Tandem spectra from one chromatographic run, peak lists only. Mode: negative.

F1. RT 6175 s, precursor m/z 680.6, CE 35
210.3(0.061)
301.5(0.145)
362.5(0.209)
380.4(0.079)
431.3(0.148)
474.4(0.223)
509.2(0.102)
512.5(0.192)
546.6(0.133)
562.8(0.136)
577.3(0.123)
578.8(0.204)
590.5(0.170)
603.8(0.155)
608.8(0.065)
616.5(0.151)
618.7(0.264)
620.6(0.216)
621.8(0.165)
625.7(0.072)
631.5(0.195)
635.5(0.414)
636.4(0.131)
642.7(0.068)
644.1(0.581)
644.8(0.108)
661.8(0.911)
663.0(1.000)

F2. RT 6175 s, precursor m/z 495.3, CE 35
415.5(0.030)
431.1(1.000)
433.7(0.106)
450.0(0.031)
451.3(0.110)
455.6(0.021)
457.4(0.037)
459.2(0.062)
476.6(0.060)
477.5(0.197)
478.4(0.048)
479.3(0.101)
480.3(0.036)

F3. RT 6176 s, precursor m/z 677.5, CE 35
269.7(0.081)
424.6(0.093)
449.5(0.114)
496.6(0.159)
505.0(0.109)
547.7(0.115)
569.6(0.267)
577.0(0.162)
584.7(0.156)
586.1(0.159)
588.5(0.135)
597.3(0.330)
597.9(0.240)
613.4(0.175)
614.1(0.258)
615.8(0.490)
616.6(0.103)
617.9(0.181)
622.7(0.152)
629.8(0.106)
632.2(1.000)
634.8(0.130)
641.8(0.260)
643.6(0.227)
650.4(0.198)
659.7(0.327)
660.6(0.554)
663.6(0.144)

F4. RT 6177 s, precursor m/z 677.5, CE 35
227.2(0.240)
271.3(0.147)
299.3(0.210)
326.5(0.197)
359.4(0.213)
367.2(0.208)
453.5(0.156)
463.2(0.197)
489.5(0.151)
501.7(0.245)
506.2(0.135)
537.7(0.343)
569.4(0.227)
586.6(0.422)
594.0(0.127)
599.5(0.400)
615.5(0.168)
618.0(0.401)
621.7(0.136)
633.7(1.000)
634.9(0.816)
641.5(0.179)
643.4(0.504)
649.6(0.431)
652.0(0.442)
660.4(0.439)
661.4(0.643)
662.0(0.284)

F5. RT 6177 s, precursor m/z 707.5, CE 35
229.1(0.028)
279.0(0.042)
299.3(1.000)
307.4(0.060)
359.6(0.046)
423.5(0.023)
427.3(0.039)
481.5(0.097)
552.3(0.034)
562.7(0.043)
563.8(0.043)
596.6(0.034)
633.6(0.031)
635.7(0.056)
645.0(0.131)
645.8(0.028)
647.8(0.028)
649.8(0.070)
651.8(0.129)
653.4(0.522)
663.6(0.057)
670.5(0.078)
671.6(0.172)
676.0(0.034)
679.7(0.077)
688.9(0.091)
689.8(0.277)
691.1(0.039)

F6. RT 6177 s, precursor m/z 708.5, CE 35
270.0(0.072)
299.4(1.000)
300.2(0.685)
373.3(0.045)
408.4(0.104)
452.5(0.056)
454.9(0.109)
483.3(0.096)
518.8(0.047)
526.9(0.031)
528.4(0.059)
612.2(0.093)
646.1(0.094)
647.8(0.049)
648.7(0.048)
653.3(0.048)
654.4(0.528)
662.1(0.049)
663.3(0.029)
666.1(0.071)
669.6(0.034)
671.5(0.089)
672.3(0.071)
679.7(0.037)
680.4(0.073)
688.7(0.053)
689.9(0.171)
690.7(0.181)

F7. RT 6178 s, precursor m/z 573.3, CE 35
519.4(0.095)
520.5(1.000)
556.9(0.074)

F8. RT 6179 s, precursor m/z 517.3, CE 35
463.4(1.000)
473.5(0.033)
475.5(0.119)
499.5(0.115)
500.5(0.027)
501.6(0.038)
511.3(0.023)

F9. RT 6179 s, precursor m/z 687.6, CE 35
621.6(0.023)
641.8(0.025)
642.9(0.277)
643.8(1.000)
671.6(0.030)

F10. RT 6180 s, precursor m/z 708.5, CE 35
299.5(0.531)
300.3(0.280)
360.4(0.053)
387.5(0.056)
408.5(0.099)
436.2(0.102)
436.8(0.048)
452.5(0.094)
458.9(0.059)
561.4(0.106)
594.6(0.078)
619.3(0.075)
633.8(0.052)
640.6(0.052)
645.9(0.164)
649.0(0.057)
650.8(0.050)
654.6(1.000)
661.7(0.092)
664.0(0.155)
668.8(0.085)
672.2(0.193)
674.0(0.127)
679.8(0.069)
688.5(0.052)
690.4(0.612)
691.6(0.161)
693.5(0.137)

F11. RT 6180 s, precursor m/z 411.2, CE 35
144.0(0.040)
188.8(0.028)
231.2(0.022)
241.1(0.026)
243.2(0.025)
255.4(0.051)
275.7(0.024)
281.4(0.148)
325.3(0.035)
339.3(0.928)
341.5(0.022)
343.3(0.059)
347.1(0.031)
349.5(0.438)
350.6(0.095)
353.3(0.097)
357.3(0.362)
365.2(0.169)
367.4(0.043)
375.3(0.095)
383.7(0.044)
390.4(0.115)
391.4(0.191)
392.4(1.000)
393.3(0.676)
395.2(0.056)
396.3(0.042)

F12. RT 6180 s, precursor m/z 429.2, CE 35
143.9(0.226)
144.9(0.046)
158.8(0.096)
160.0(0.069)
160.9(0.158)
161.7(0.039)
176.0(0.134)
177.0(0.041)
249.4(0.046)
321.5(0.043)
339.4(0.038)
341.3(0.053)
343.1(0.027)
357.4(0.044)
371.4(0.035)
385.4(0.031)
386.9(0.077)
387.9(0.054)
389.5(0.025)
393.4(0.207)
396.5(0.052)
399.5(0.034)
400.4(0.029)
407.7(0.025)
409.4(0.061)
411.3(1.000)
413.2(0.034)
414.3(0.269)

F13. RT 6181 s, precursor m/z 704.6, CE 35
350.5(0.054)
392.0(0.041)
392.8(0.048)
447.5(0.038)
448.3(0.062)
449.5(0.285)
450.4(0.126)
574.7(0.035)
592.1(0.044)
605.6(0.040)
619.5(0.091)
632.3(0.058)
635.7(0.058)
642.6(0.060)
650.7(0.234)
658.4(0.209)
659.7(0.035)
660.8(0.057)
668.3(0.049)
669.5(0.086)
673.7(0.053)
683.3(0.061)
685.7(0.978)
686.6(0.784)
687.7(1.000)
688.6(0.462)
689.7(0.040)
704.8(0.073)

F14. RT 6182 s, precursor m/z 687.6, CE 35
627.3(0.032)
641.7(0.021)
642.7(0.273)
643.7(1.000)
645.6(0.033)
653.6(0.020)
671.5(0.034)
672.2(0.048)
673.4(0.034)

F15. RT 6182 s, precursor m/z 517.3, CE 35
357.2(0.030)
460.0(0.029)
463.4(1.000)
473.4(0.082)
475.5(0.029)
488.6(0.032)
489.6(0.025)
498.7(0.034)
501.4(0.090)
502.4(0.030)

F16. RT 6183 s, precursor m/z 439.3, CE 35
253.2(0.110)
265.3(0.090)
293.1(0.164)
297.6(0.084)
325.3(0.115)
333.3(0.134)
347.4(0.097)
349.3(0.394)
351.5(0.070)
353.2(0.124)
363.5(0.079)
367.4(0.099)
369.5(0.486)
373.2(0.161)
378.9(0.250)
379.8(0.284)
381.6(0.214)
387.3(0.108)
389.2(0.122)
395.0(0.280)
397.4(0.280)
399.4(0.159)
403.3(0.136)
407.6(0.210)
422.5(0.424)
423.4(1.000)
424.2(0.109)
434.8(0.074)

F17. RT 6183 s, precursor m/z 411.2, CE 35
201.2(0.033)
213.2(0.031)
243.3(0.027)
280.9(0.031)
301.3(0.029)
303.3(0.028)
311.7(0.035)
321.3(0.024)
323.0(0.043)
326.3(0.029)
331.4(0.042)
339.3(0.572)
343.2(0.031)
349.4(0.358)
351.6(0.028)
353.0(0.041)
355.2(0.032)
357.4(0.204)
365.5(0.120)
366.7(0.078)
367.5(0.103)
374.9(0.057)
381.5(0.025)
390.5(0.078)
391.2(0.079)
392.4(1.000)
393.4(0.612)
395.4(0.134)

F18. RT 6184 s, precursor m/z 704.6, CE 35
362.2(0.024)
403.5(0.031)
424.1(0.036)
430.4(0.022)
446.7(0.063)
447.5(0.069)
448.4(0.154)
449.3(0.397)
450.3(0.157)
465.5(0.037)
475.1(0.032)
480.5(0.034)
519.7(0.035)
589.9(0.033)
632.4(0.047)
641.1(0.083)
644.1(0.039)
650.6(0.179)
656.4(0.034)
658.5(0.053)
660.0(0.060)
661.4(0.042)
668.3(0.030)
685.7(1.000)
686.8(0.776)
687.7(0.628)
688.7(0.419)
690.0(0.066)

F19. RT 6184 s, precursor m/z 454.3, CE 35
407.5(0.175)
408.5(1.000)
435.6(0.040)

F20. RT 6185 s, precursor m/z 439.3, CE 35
171.2(0.137)
281.2(0.096)
300.5(0.133)
327.3(0.186)
329.5(0.112)
339.4(0.197)
347.3(0.530)
349.2(0.375)
351.3(0.254)
355.3(0.097)
368.1(0.177)
369.5(0.227)
378.5(0.183)
380.4(0.135)
381.7(0.157)
383.6(0.119)
384.2(0.279)
386.3(0.140)
387.4(0.079)
389.4(0.276)
395.5(0.313)
396.2(0.085)
397.2(1.000)
403.1(0.235)
413.1(0.100)
422.8(0.464)
423.6(0.850)
435.3(0.298)

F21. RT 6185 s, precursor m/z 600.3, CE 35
233.5(0.024)
241.2(0.032)
255.3(0.036)
325.0(0.022)
331.1(0.037)
347.3(0.104)
375.6(0.031)
385.1(0.084)
388.4(0.090)
447.2(0.045)
471.7(0.050)
497.5(0.070)
518.6(0.117)
519.7(0.055)
537.8(0.032)
542.4(0.151)
547.0(0.090)
553.8(0.039)
554.4(0.188)
561.3(0.062)
577.7(0.052)
581.4(1.000)
582.4(0.529)
583.3(0.282)
585.4(0.098)
596.5(0.067)

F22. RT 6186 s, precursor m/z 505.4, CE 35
337.3(0.024)
357.5(0.037)
413.4(0.022)
432.9(0.045)
443.6(0.027)
459.5(1.000)
461.5(0.047)
464.7(0.027)
469.5(0.061)
487.4(0.049)
489.6(0.049)
505.5(0.030)

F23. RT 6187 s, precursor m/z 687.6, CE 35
641.7(1.000)

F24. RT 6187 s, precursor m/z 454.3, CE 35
407.4(0.397)
408.4(1.000)
435.1(0.038)
436.1(0.059)

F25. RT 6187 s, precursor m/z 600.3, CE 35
218.9(0.039)
227.1(0.049)
252.0(0.074)
253.3(0.042)
290.0(0.036)
347.1(0.190)
362.3(0.042)
408.4(0.047)
413.5(0.052)
450.8(0.055)
504.8(0.041)
506.4(0.149)
515.3(0.063)
519.5(0.048)
525.4(0.057)
532.5(0.097)
539.5(0.103)
545.5(0.152)
554.1(0.373)
556.2(0.106)
562.5(0.081)
564.6(0.069)
580.4(0.080)
581.5(0.672)
582.4(1.000)
583.4(0.160)
584.5(0.095)
585.2(0.302)

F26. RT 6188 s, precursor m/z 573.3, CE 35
519.4(0.037)
520.5(1.000)
555.8(0.029)

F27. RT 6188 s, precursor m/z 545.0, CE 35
291.1(0.027)
374.0(0.028)
382.2(0.061)
389.6(0.052)
405.1(0.059)
415.1(0.060)
419.4(0.027)
465.7(0.020)
481.1(1.000)
487.5(0.040)
491.7(0.024)
498.2(0.101)
499.3(0.515)
500.3(0.347)
501.5(0.131)
526.3(0.040)
527.6(0.248)

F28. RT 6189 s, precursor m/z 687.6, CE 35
641.7(1.000)

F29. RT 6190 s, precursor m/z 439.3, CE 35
195.1(0.074)
241.1(0.070)
245.1(0.060)
273.1(0.107)
283.4(0.099)
301.0(0.112)
337.6(0.179)
355.5(0.187)
365.5(0.059)
367.2(0.113)
375.1(0.204)
375.7(0.060)
376.5(0.057)
377.8(0.115)
379.1(0.092)
381.0(0.122)
392.3(0.049)
393.1(0.292)
395.2(0.264)
401.3(0.144)
402.8(0.147)
403.4(0.085)
411.6(0.160)
412.6(0.058)
419.6(0.048)
420.6(0.234)
421.4(1.000)
422.5(0.102)

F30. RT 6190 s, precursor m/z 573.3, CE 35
495.6(0.035)
519.5(1.000)
520.6(0.145)
521.5(0.687)
529.1(0.020)
531.4(0.029)
539.4(0.085)
556.8(0.031)
557.6(0.031)

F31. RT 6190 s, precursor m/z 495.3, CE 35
150.9(0.036)
227.3(0.087)
243.0(0.050)
349.0(0.069)
374.9(0.025)
393.8(0.026)
394.7(0.041)
398.3(0.048)
399.5(0.037)
403.5(0.026)
411.5(0.049)
423.3(0.043)
425.7(0.033)
429.5(0.092)
432.8(0.028)
434.5(0.052)
435.7(0.069)
437.5(0.092)
439.3(0.041)
451.4(0.097)
452.8(0.085)
453.5(0.070)
459.6(0.038)
479.5(1.000)
480.7(0.149)
481.6(0.069)
482.3(0.026)
495.5(0.045)

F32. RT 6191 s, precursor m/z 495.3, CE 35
184.8(0.120)
270.6(0.069)
285.5(0.096)
356.6(0.080)
369.3(0.073)
404.3(0.102)
420.5(0.076)
423.8(0.156)
431.1(0.516)
432.2(1.000)
434.0(0.606)
434.7(0.094)
436.6(0.088)
438.6(0.188)
440.7(0.080)
450.6(0.328)
451.5(0.396)
452.6(0.093)
454.6(0.150)
457.9(0.331)
459.5(0.132)
460.5(0.130)
469.5(0.082)
477.5(0.824)
478.4(0.714)
479.4(0.788)
480.6(0.220)
481.2(0.385)

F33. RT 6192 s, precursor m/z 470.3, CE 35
299.2(0.023)
365.5(0.049)
369.0(0.040)
383.0(0.033)
387.4(0.021)
396.2(0.045)
398.7(0.028)
407.7(0.091)
408.9(0.152)
409.7(0.028)
411.5(0.024)
412.3(0.154)
413.5(0.027)
416.2(0.029)
417.1(0.024)
423.6(0.076)
424.5(0.049)
425.7(0.080)
426.4(0.857)
433.5(0.021)
436.2(0.024)
441.4(0.062)
448.5(0.049)
451.4(1.000)
452.3(0.636)
453.4(0.358)
454.5(0.079)
467.1(0.024)

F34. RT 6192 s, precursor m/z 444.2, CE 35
161.1(0.117)
223.3(0.087)
259.6(0.091)
269.2(0.089)
294.0(0.113)
329.3(0.077)
335.4(0.088)
353.5(0.281)
354.4(0.258)
355.3(0.098)
356.4(0.091)
371.3(0.134)
374.4(0.131)
384.5(0.076)
385.3(0.190)
387.3(0.468)
388.5(0.294)
389.4(0.229)
390.4(0.096)
391.1(0.087)
399.7(0.504)
400.5(0.384)
407.4(1.000)
408.3(0.372)
425.3(0.402)
426.3(0.101)
429.3(0.157)
437.4(0.143)

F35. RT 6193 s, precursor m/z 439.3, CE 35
153.1(0.062)
185.0(0.054)
215.3(0.409)
276.3(0.202)
290.9(0.061)
309.2(0.148)
323.0(0.095)
325.3(0.294)
333.4(0.054)
337.2(0.217)
341.4(0.144)
349.4(0.375)
351.1(0.091)
351.7(0.118)
354.4(0.246)
365.3(0.102)
367.3(0.086)
371.0(0.128)
378.3(0.058)
381.4(0.737)
385.4(0.174)
393.5(0.665)
394.1(0.070)
395.4(1.000)
403.2(0.080)
409.6(0.104)
417.3(0.062)
421.2(0.974)

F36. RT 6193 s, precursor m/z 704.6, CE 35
295.3(0.098)
430.3(0.086)
448.6(0.105)
450.5(0.406)
451.4(0.253)
485.6(0.117)
577.7(0.092)
591.9(0.202)
593.2(0.204)
601.3(0.209)
633.6(0.096)
642.2(0.078)
643.8(0.088)
645.7(0.444)
649.6(0.187)
651.6(0.580)
659.7(0.655)
661.0(0.223)
668.2(0.396)
669.5(0.254)
676.8(0.274)
677.6(0.075)
681.9(0.190)
686.6(0.283)
687.7(1.000)
688.6(0.646)
690.7(0.112)
704.7(0.311)

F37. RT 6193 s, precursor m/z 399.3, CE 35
149.1(0.072)
153.0(0.128)
213.3(0.037)
231.2(0.039)
254.4(0.057)
265.1(0.042)
281.6(0.041)
285.3(0.143)
297.4(0.040)
299.3(0.061)
319.5(0.066)
325.4(0.848)
327.4(0.134)
337.4(0.419)
339.4(0.131)
342.7(0.138)
343.5(1.000)
345.1(0.296)
345.7(0.035)
353.1(0.242)
355.2(0.048)
357.4(0.043)
361.2(0.128)
362.9(0.089)
371.4(0.072)
379.3(0.116)
381.2(0.627)
383.4(0.076)

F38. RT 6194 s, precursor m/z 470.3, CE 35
196.9(0.031)
261.2(0.020)
271.4(0.021)
274.3(0.022)
327.5(0.025)
354.4(0.020)
360.4(0.026)
377.4(0.041)
389.2(0.035)
395.8(0.039)
396.6(0.021)
399.2(0.031)
400.4(0.030)
407.5(0.139)
409.4(0.066)
410.2(0.031)
411.5(0.040)
423.9(0.054)
425.6(0.082)
426.4(0.672)
427.1(0.047)
430.1(0.023)
434.5(0.064)
451.4(1.000)
452.4(0.530)
453.5(0.141)
455.2(0.023)

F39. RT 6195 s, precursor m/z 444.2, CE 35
142.9(0.249)
175.3(0.205)
231.4(0.208)
236.5(0.138)
303.5(0.232)
327.7(0.186)
328.9(0.128)
353.5(0.197)
354.6(0.163)
355.5(0.317)
357.5(0.370)
358.8(0.126)
372.5(0.358)
376.0(0.181)
381.2(0.193)
387.4(0.749)
388.5(0.205)
389.5(0.211)
390.4(0.123)
399.3(0.926)
400.3(0.692)
407.3(0.902)
408.5(1.000)
425.3(0.976)
426.4(0.343)
439.2(0.126)
440.6(0.260)
441.5(0.158)

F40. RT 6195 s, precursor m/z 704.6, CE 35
376.3(0.122)
449.0(0.053)
450.3(0.520)
451.5(0.194)
517.9(0.051)
522.1(0.054)
559.7(0.115)
565.3(0.080)
579.6(0.038)
616.4(0.044)
626.7(0.124)
643.9(0.121)
648.1(0.087)
649.6(0.250)
651.7(0.561)
657.5(0.035)
659.4(0.254)
660.7(0.066)
661.8(0.105)
667.4(0.074)
669.0(0.301)
669.9(0.098)
686.7(0.884)
687.9(1.000)
688.9(0.302)
689.7(0.240)
701.3(0.048)
704.9(0.048)

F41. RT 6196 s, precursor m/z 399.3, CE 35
213.3(0.090)
229.1(0.073)
231.2(0.170)
243.5(0.131)
261.4(0.058)
269.4(0.063)
287.7(0.170)
295.3(0.156)
313.4(0.162)
325.3(0.792)
327.4(0.468)
336.7(0.105)
337.5(0.064)
339.1(0.252)
343.4(1.000)
345.3(0.633)
351.4(0.117)
353.2(0.539)
354.2(0.220)
355.3(0.470)
361.1(0.060)
363.4(0.074)
365.5(0.235)
367.6(0.074)
369.6(0.071)
371.3(0.081)
378.4(0.069)
381.2(0.780)

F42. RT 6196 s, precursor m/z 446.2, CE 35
193.8(0.161)
208.8(0.161)
225.3(0.077)
230.1(0.093)
263.3(0.122)
313.2(0.191)
338.0(0.080)
356.5(0.219)
359.6(0.094)
382.3(0.319)
383.1(0.120)
387.2(0.162)
389.4(0.077)
392.3(0.087)
400.3(0.095)
401.4(0.242)
402.4(0.109)
407.5(0.516)
408.3(0.256)
409.3(0.286)
410.4(0.722)
413.3(0.116)
418.2(0.177)
427.3(0.133)
428.1(0.243)
429.4(1.000)
430.4(0.253)
431.4(0.654)

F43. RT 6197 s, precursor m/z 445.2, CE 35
151.2(0.029)
171.2(0.029)
176.0(0.049)
239.3(0.051)
295.3(0.030)
337.1(0.028)
380.1(0.032)
381.0(1.000)
382.6(0.055)
386.4(0.094)
387.5(0.088)
388.4(0.058)
389.6(0.038)
399.2(0.045)
400.5(0.080)
401.3(0.188)
407.8(0.124)
408.5(0.218)
409.4(0.564)
413.5(0.231)
417.7(0.035)
418.4(0.044)
422.1(0.032)
426.4(0.080)
427.4(0.063)
428.4(0.051)
429.6(0.074)
439.3(0.031)

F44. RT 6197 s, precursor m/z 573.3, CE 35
519.5(1.000)
555.4(0.038)

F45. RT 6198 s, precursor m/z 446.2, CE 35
149.1(0.074)
193.0(0.098)
193.9(0.120)
204.0(0.076)
248.2(0.078)
277.4(0.089)
291.2(0.079)
297.3(0.192)
333.4(0.109)
338.0(0.104)
357.6(0.139)
369.0(0.088)
382.0(0.409)
388.8(0.081)
389.6(0.082)
401.5(0.468)
402.4(0.348)
403.4(0.082)
407.4(0.209)
408.6(0.253)
409.4(0.280)
410.3(0.351)
418.5(0.157)
427.5(0.253)
428.3(0.190)
429.4(0.295)
431.4(1.000)
440.3(0.110)

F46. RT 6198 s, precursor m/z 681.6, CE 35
280.9(0.208)
311.4(0.162)
359.6(0.091)
374.5(0.120)
383.3(0.082)
387.4(0.147)
389.3(0.144)
395.8(0.350)
429.4(0.232)
451.4(0.211)
509.4(0.261)
529.5(0.084)
563.6(0.119)
578.6(0.197)
587.4(0.206)
609.7(0.079)
619.7(0.103)
622.7(0.169)
623.8(0.094)
627.5(0.208)
635.4(0.165)
637.3(0.153)
638.1(0.085)
643.7(0.220)
645.5(0.315)
661.6(0.192)
663.5(1.000)
681.6(0.268)

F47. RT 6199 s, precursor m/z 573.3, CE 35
519.5(1.000)
520.5(0.086)
521.5(0.643)
531.4(0.044)
533.6(0.027)
539.3(0.065)
556.6(0.038)
557.5(0.033)

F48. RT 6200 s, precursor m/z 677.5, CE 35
340.4(0.252)
343.3(0.093)
369.2(0.099)
392.9(0.178)
427.4(0.221)
467.0(0.356)
528.4(0.118)
536.0(0.486)
545.1(0.191)
588.5(0.118)
593.0(0.494)
596.3(0.156)
609.6(0.209)
613.2(0.646)
615.7(0.827)
619.8(0.374)
621.7(0.172)
623.6(0.162)
630.0(0.081)
631.2(0.108)
633.7(0.485)
635.0(0.332)
636.6(0.248)
641.6(0.830)
647.7(0.115)
659.7(1.000)
660.4(0.174)
670.2(0.338)

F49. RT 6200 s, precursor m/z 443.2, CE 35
199.2(0.037)
213.2(0.022)
235.2(0.032)
237.1(0.036)
241.1(0.097)
271.5(0.039)
283.1(0.031)
287.5(0.033)
293.2(0.031)
321.3(0.048)
335.4(0.028)
353.2(0.086)
355.2(0.057)
357.2(0.064)
361.5(0.049)
378.3(0.052)
379.2(0.036)
384.3(0.024)
387.4(0.194)
388.5(0.034)
389.4(0.123)
397.4(0.063)
398.4(0.112)
399.6(0.087)
407.4(1.000)
411.5(0.026)
424.4(0.077)
425.5(0.177)

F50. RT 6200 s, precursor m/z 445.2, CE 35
169.0(0.039)
197.2(0.042)
225.4(0.040)
227.1(0.041)
235.1(0.033)
241.0(0.030)
257.1(0.049)
339.2(0.055)
347.5(0.035)
358.1(0.031)
359.2(0.056)
375.4(0.031)
381.0(1.000)
388.4(0.056)
389.0(0.050)
390.3(0.139)
399.3(0.038)
400.3(0.037)
401.5(0.160)
407.6(0.558)
408.4(0.180)
409.4(0.264)
413.3(0.191)
415.1(0.034)
417.7(0.041)
427.3(0.164)
429.3(0.044)
440.3(0.031)

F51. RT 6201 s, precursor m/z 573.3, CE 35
519.5(1.000)
529.4(0.038)
555.6(0.028)

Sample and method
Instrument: LTQ-FT (Thermo Fisher Scientific)
Sample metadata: a blank or control run
Title: LC-MS analysis of parsley
